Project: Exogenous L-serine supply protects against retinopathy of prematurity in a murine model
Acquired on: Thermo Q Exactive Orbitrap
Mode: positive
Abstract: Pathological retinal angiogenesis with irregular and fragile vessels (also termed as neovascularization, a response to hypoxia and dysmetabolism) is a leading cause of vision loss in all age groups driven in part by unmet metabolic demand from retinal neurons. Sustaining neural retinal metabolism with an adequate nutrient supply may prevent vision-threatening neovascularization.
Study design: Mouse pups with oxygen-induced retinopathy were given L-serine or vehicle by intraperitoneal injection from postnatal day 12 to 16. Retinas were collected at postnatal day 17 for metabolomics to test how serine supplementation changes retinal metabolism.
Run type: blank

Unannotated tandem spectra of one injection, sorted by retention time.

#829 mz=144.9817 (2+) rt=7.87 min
mass/charge:
50.039; 58.129; 60.448; 62.930; 65.379; 65.525; 68.853; 69.868; 69.894; 78.359; 84.676; 86.823; 88.459; 121.966
Relative:
72; 86; 117; 1000; 99; 84; 85; 92; 152; 154; 141; 90; 104; 918

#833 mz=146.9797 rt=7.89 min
mass/charge:
58.927; 62.092; 64.928; 69.034; 123.964; 133.996
Relative:
196; 177; 1000; 616; 707; 286

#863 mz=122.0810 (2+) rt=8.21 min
mass/charge:
56.050; 57.034; 59.050; 60.063; 60.447; 61.894; 62.092; 62.215; 65.525; 78.327; 78.359; 88.458; 122.081; 134.000
Relative:
1000; 581; 393; 406; 410; 402; 482; 387; 401; 432; 515; 565; 417; 450

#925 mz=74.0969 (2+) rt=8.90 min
mass/charge:
56.868; 56.987; 57.045; 58.189; 58.556; 60.838; 61.162; 62.212; 62.295; 62.731; 63.254; 74.097; 84.679; 88.456
Relative:
77; 78; 93; 77; 102; 92; 86; 107; 87; 81; 99; 1000; 128; 113

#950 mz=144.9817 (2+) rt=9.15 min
mass/charge:
60.835; 60.967; 61.626; 62.211; 62.930; 64.516; 69.895; 78.360; 84.675; 84.680; 88.399; 95.416; 100.647; 121.966
Relative:
93; 86; 110; 96; 835; 123; 146; 123; 121; 96; 96; 84; 127; 1000

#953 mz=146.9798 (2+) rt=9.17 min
mass/charge:
62.212; 62.569; 63.671; 64.093; 64.928; 69.034; 78.357; 78.388; 84.640; 84.676; 87.719; 123.964; 133.995; 157.258
Relative:
415; 385; 315; 349; 1000; 906; 449; 299; 350; 428; 300; 987; 301; 305

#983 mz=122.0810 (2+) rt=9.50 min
mass/charge:
56.050; 57.034; 60.707; 60.836; 62.162; 62.212; 62.709; 69.896; 78.329; 78.357; 82.954; 84.677; 88.459; 100.648
Relative:
1000; 529; 391; 514; 409; 388; 341; 388; 356; 396; 341; 412; 465; 384

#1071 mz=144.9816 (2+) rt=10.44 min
mass/charge:
62.087; 62.211; 62.214; 62.569; 62.930; 69.894; 78.326; 84.676; 86.598; 88.459; 100.647; 121.966; 133.995; 157.261
Relative:
133; 114; 142; 178; 923; 163; 116; 108; 106; 120; 144; 1000; 127; 102

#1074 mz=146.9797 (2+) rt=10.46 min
mass/charge:
59.428; 60.446; 61.628; 62.089; 64.928; 65.235; 69.034; 69.896; 78.358; 84.677; 87.945; 88.460; 100.649; 123.964
Relative:
243; 288; 242; 247; 802; 255; 720; 271; 272; 339; 247; 418; 375; 1000

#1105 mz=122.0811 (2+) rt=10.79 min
mass/charge:
56.050; 57.034; 60.576; 61.495; 62.213; 62.704; 64.092; 75.076; 78.353; 78.357; 84.677; 88.455; 100.644; 133.990
Relative:
396; 309; 213; 259; 348; 241; 270; 1000; 246; 222; 220; 291; 214; 226

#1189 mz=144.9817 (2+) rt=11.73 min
mass/charge:
60.448; 60.577; 60.839; 61.629; 62.209; 62.298; 62.930; 67.769; 78.357; 78.362; 84.677; 88.459; 100.648; 121.966
Relative:
122; 155; 120; 125; 170; 120; 946; 112; 128; 109; 171; 163; 116; 1000

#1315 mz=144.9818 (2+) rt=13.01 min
mass/charge:
58.556; 59.239; 60.967; 62.210; 62.930; 63.255; 63.809; 69.894; 78.328; 78.351; 78.361; 84.674; 88.458; 121.966
Relative:
126; 104; 109; 136; 1000; 180; 134; 141; 108; 112; 117; 127; 127; 787

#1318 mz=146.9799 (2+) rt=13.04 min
mass/charge:
60.446; 60.967; 61.230; 62.211; 64.093; 64.928; 65.671; 69.034; 69.893; 78.359; 84.676; 123.964; 157.255; 165.021
Relative:
281; 292; 337; 452; 290; 1000; 284; 707; 385; 333; 392; 772; 299; 333

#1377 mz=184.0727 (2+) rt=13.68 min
mass/charge:
58.310; 60.081; 60.836; 61.627; 62.212; 78.354; 78.359; 84.676; 86.097; 88.458; 98.984; 100.643; 124.999; 184.073
Relative:
155; 153; 138; 198; 131; 142; 141; 144; 617; 161; 150; 156; 188; 1000

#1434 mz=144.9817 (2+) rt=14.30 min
mass/charge:
59.052; 60.446; 61.229; 62.210; 62.727; 62.930; 63.114; 63.117; 63.185; 78.355; 84.002; 100.644; 121.966; 133.994
Relative:
127; 157; 146; 153; 126; 891; 141; 117; 139; 208; 123; 195; 1000; 185

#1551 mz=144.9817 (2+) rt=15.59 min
mass/charge:
56.171; 58.555; 58.803; 62.090; 62.209; 62.212; 62.930; 63.253; 78.358; 84.674; 88.458; 100.644; 121.966; 133.998
Relative:
131; 131; 188; 167; 120; 125; 1000; 172; 235; 125; 192; 182; 942; 142

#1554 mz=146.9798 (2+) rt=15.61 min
mass/charge:
61.098; 61.229; 61.893; 62.210; 62.841; 64.928; 69.034; 69.894; 78.361; 82.333; 84.674; 123.964; 134.000; 157.262
Relative:
364; 340; 373; 427; 346; 766; 732; 464; 329; 336; 420; 1000; 444; 424

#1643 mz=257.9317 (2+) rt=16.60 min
mass/charge:
59.681; 61.495; 62.209; 62.297; 66.857; 69.893; 78.388; 81.115; 84.676; 88.457; 88.462; 100.645; 115.538; 213.087
Relative:
198; 233; 225; 239; 192; 237; 220; 212; 281; 246; 245; 241; 230; 1000

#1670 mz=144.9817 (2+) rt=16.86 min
mass/charge:
56.752; 58.309; 60.707; 61.493; 61.626; 62.091; 62.213; 62.930; 69.894; 78.358; 82.131; 88.459; 100.645; 121.966
Relative:
159; 137; 138; 177; 206; 163; 130; 1000; 145; 252; 131; 150; 144; 836

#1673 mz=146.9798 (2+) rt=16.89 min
mass/charge:
60.448; 61.495; 64.516; 64.928; 66.707; 69.034; 69.894; 78.358; 84.675; 88.459; 89.087; 100.645; 123.964; 134.001
Relative:
283; 294; 311; 921; 245; 522; 305; 509; 337; 295; 297; 312; 1000; 250

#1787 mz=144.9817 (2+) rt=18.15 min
mass/charge:
56.869; 58.556; 60.318; 62.210; 62.930; 64.232; 65.818; 69.893; 78.357; 84.676; 88.458; 100.646; 115.536; 121.966
Relative:
126; 162; 132; 168; 770; 146; 133; 154; 237; 146; 155; 141; 151; 1000

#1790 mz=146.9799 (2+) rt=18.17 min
mass/charge:
56.813; 60.448; 60.576; 61.230; 62.211; 64.928; 69.034; 78.361; 84.677; 88.458; 100.646; 121.319; 123.964; 144.958
Relative:
290; 249; 314; 426; 369; 1000; 519; 364; 345; 472; 312; 264; 631; 253

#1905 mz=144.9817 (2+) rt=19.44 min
mass/charge:
60.448; 60.577; 61.229; 61.830; 62.162; 62.208; 62.930; 69.893; 78.358; 84.674; 100.649; 115.541; 121.966; 134.000
Relative:
220; 150; 145; 137; 143; 147; 1000; 187; 170; 204; 136; 143; 899; 169

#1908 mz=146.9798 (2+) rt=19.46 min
mass/charge:
56.751; 58.311; 59.178; 60.705; 60.708; 62.208; 64.928; 69.034; 78.356; 78.360; 84.673; 88.458; 100.646; 123.964
Relative:
362; 313; 287; 294; 349; 367; 1000; 632; 339; 276; 374; 441; 303; 626

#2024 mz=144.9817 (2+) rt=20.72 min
mass/charge:
59.301; 62.211; 62.295; 62.930; 63.254; 65.819; 68.936; 78.358; 84.673; 84.678; 88.460; 91.684; 112.857; 121.966
Relative:
167; 180; 210; 988; 162; 175; 152; 292; 171; 164; 158; 153; 208; 1000

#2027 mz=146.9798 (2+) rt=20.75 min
mass/charge:
56.752; 60.446; 61.099; 61.360; 62.209; 62.569; 62.704; 64.928; 69.034; 78.326; 78.358; 84.676; 88.457; 123.964
Relative:
325; 332; 297; 317; 400; 319; 353; 1000; 482; 312; 421; 357; 287; 962

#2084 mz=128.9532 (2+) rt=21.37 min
mass/charge:
62.209; 62.432; 62.729; 62.841; 62.983; 63.671; 64.234; 69.894; 84.677; 88.461; 100.644; 115.536; 128.954; 133.996
Relative:
600; 542; 684; 526; 992; 592; 568; 754; 576; 607; 559; 639; 1000; 506

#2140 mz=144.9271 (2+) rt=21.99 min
mass/charge:
57.223; 61.892; 62.297; 62.568; 62.930; 67.157; 69.894; 72.614; 78.359; 84.677; 88.457; 115.537; 121.966; 133.998
Relative:
129; 155; 141; 264; 967; 151; 203; 131; 214; 183; 167; 205; 1000; 124

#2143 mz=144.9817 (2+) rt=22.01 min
mass/charge:
59.051; 61.760; 62.211; 62.841; 62.930; 63.116; 63.532; 69.895; 78.359; 84.679; 88.460; 100.647; 121.966; 133.993
Relative:
165; 198; 179; 209; 1000; 153; 177; 175; 225; 184; 289; 165; 975; 152

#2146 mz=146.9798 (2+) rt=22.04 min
mass/charge:
60.968; 61.229; 62.212; 62.706; 63.809; 64.928; 69.034; 69.892; 78.359; 84.677; 115.536; 120.844; 123.965; 156.785
Relative:
366; 306; 413; 407; 345; 1000; 331; 409; 325; 416; 306; 349; 750; 332

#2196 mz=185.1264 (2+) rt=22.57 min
mass/charge:
57.343; 59.052; 62.211; 62.979; 64.051; 65.525; 67.312; 75.076; 78.357; 84.677; 88.460; 115.538; 122.084; 185.127
Relative:
83; 103; 124; 88; 473; 107; 84; 1000; 134; 120; 105; 86; 335; 415

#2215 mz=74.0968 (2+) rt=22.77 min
mass/charge:
59.364; 61.363; 62.210; 62.730; 63.116; 63.392; 64.093; 64.518; 74.097; 78.329; 78.359; 84.677; 88.458; 93.897
Relative:
32; 36; 43; 34; 29; 30; 46; 29; 1000; 34; 55; 40; 30; 32

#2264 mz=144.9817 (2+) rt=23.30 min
mass/charge:
58.555; 60.706; 62.212; 62.753; 62.930; 69.893; 78.358; 84.676; 85.720; 88.460; 96.041; 100.648; 121.966; 157.265
Relative:
156; 161; 294; 171; 797; 239; 313; 206; 180; 270; 160; 176; 1000; 203

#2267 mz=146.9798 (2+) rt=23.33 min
mass/charge:
59.176; 60.966; 61.893; 62.162; 62.211; 63.394; 64.928; 69.034; 78.357; 84.678; 88.458; 115.536; 123.965; 133.995
Relative:
644; 555; 605; 589; 674; 594; 1000; 725; 918; 585; 498; 434; 842; 460

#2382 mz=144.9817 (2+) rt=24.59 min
mass/charge:
60.061; 60.447; 61.494; 62.213; 62.930; 63.532; 69.895; 78.358; 84.676; 87.269; 88.461; 115.540; 121.966; 133.995
Relative:
205; 202; 213; 209; 958; 234; 226; 231; 174; 197; 238; 184; 1000; 187

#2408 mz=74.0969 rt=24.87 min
mass/charge:
57.793; 58.187; 59.679; 61.230; 62.090; 62.211; 62.298; 62.707; 62.752; 62.978; 66.558; 69.892; 71.438; 74.097
Relative:
20; 25; 22; 21; 25; 37; 23; 24; 22; 22; 24; 28; 27; 1000

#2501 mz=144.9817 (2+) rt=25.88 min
mass/charge:
58.310; 58.850; 60.705; 62.162; 62.213; 62.930; 65.016; 69.893; 70.290; 78.327; 78.357; 88.457; 100.644; 121.966
Relative:
191; 173; 175; 250; 233; 1000; 174; 201; 177; 192; 260; 196; 244; 856

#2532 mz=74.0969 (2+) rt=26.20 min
mass/charge:
59.051; 59.806; 59.935; 60.061; 61.231; 61.627; 62.210; 62.705; 63.530; 65.380; 65.527; 67.309; 74.097; 78.356
Relative:
27; 30; 29; 32; 47; 33; 43; 28; 37; 27; 28; 28; 1000; 39

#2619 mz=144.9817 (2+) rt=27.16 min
mass/charge:
58.432; 61.493; 62.212; 62.298; 62.569; 62.731; 62.930; 69.893; 78.357; 84.679; 100.646; 121.966; 133.998; 134.322
Relative:
276; 235; 245; 227; 287; 218; 941; 270; 364; 332; 340; 1000; 293; 224

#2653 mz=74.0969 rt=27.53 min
mass/charge:
61.098; 61.361; 61.896; 62.090; 62.210; 62.298; 62.706; 62.730; 63.117; 69.892; 74.097
Relative:
28; 51; 25; 31; 46; 30; 28; 29; 31; 26; 1000

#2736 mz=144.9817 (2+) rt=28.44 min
mass/charge:
61.361; 61.893; 62.212; 62.296; 62.702; 62.930; 67.463; 78.358; 84.675; 88.459; 100.646; 115.537; 121.966; 133.995
Relative:
344; 261; 335; 280; 282; 872; 274; 506; 326; 370; 289; 358; 1000; 335

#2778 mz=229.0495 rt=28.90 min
mass/charge:
60.062; 64.093; 67.010; 82.951; 85.073; 133.997; 183.877; 213.802
Relative:
233; 242; 200; 221; 219; 296; 227; 1000

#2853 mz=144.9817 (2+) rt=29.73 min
mass/charge:
58.431; 59.679; 61.493; 61.761; 62.212; 62.296; 62.840; 62.930; 69.893; 78.359; 82.336; 84.678; 121.966; 157.266
Relative:
239; 307; 249; 288; 361; 320; 360; 1000; 395; 389; 245; 311; 828; 239
